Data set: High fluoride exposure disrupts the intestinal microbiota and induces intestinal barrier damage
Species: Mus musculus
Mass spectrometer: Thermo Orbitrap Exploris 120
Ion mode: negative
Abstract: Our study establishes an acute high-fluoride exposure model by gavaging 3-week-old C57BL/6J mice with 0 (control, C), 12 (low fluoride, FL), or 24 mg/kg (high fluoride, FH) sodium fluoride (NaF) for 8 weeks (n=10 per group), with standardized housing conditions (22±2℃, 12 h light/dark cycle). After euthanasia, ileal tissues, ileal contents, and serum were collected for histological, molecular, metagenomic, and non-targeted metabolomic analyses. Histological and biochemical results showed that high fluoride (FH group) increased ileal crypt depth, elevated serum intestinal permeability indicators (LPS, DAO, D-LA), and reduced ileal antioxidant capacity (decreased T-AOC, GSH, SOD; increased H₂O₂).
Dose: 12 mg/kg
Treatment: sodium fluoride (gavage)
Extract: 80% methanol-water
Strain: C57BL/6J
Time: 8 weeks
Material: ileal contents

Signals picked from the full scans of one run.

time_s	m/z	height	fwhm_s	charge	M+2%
57	337.070	3.9e5	2	-	-
57	229.017	3.8e5	2	-	-
57	307.060	3.7e5	1	-	-
57	191.002	3.7e5	1	-	-
57	292.103	3.7e5	2	-	-
57	214.969	3.6e5	2	-	-
57	224.979	3.6e5	1	-	-
57	348.061	3.6e5	1	-	-
57	283.049	3.6e5	1	-	-
57	207.033	3.5e5	2	-	-
57	415.997	3.5e5	2	-	-
57	257.052	3.5e5	2	-	-
57	211.028	3.5e5	2	-	-
57	405.967	3.5e5	2	-	-
57	312.054	3.4e5	1	-	-
57	202.072	3.4e5	3	-	-
57	237.055	3.4e5	1	-	-
57	258.995	3.3e5	1	-	-
57	223.028	3.3e5	2	-	-
57	280.965	3.3e5	2	-	-
57	135.031	2.5e6	2	1	16
57	275.088	2.0e6	2	1	-
57	186.040	1.7e6	2	-	-
57	216.099	1.4e6	2	-	-
57	180.033	1.4e6	1	-	-
57	191.019	1.4e6	1	-	-
57	148.043	1.3e6	2	-	-
57	187.041	1.1e6	2	-	-
57	280.068	1.1e6	1	-	-
57	374.077	9.8e5	1	-	-
57	147.030	8.7e5	2	-	-
57	296.063	8.2e5	2	1	-
57	210.044	8.2e5	2	-	-
57	158.046	6.5e5	2	-	-
57	241.057	6.1e5	1	-	-
57	183.016	6.0e5	2	-	-
57	253.038	5.7e5	2	-	-
57	247.093	5.5e5	2	-	-
57	229.083	5.5e5	2	-	-
57	322.046	5.3e5	2	-	-
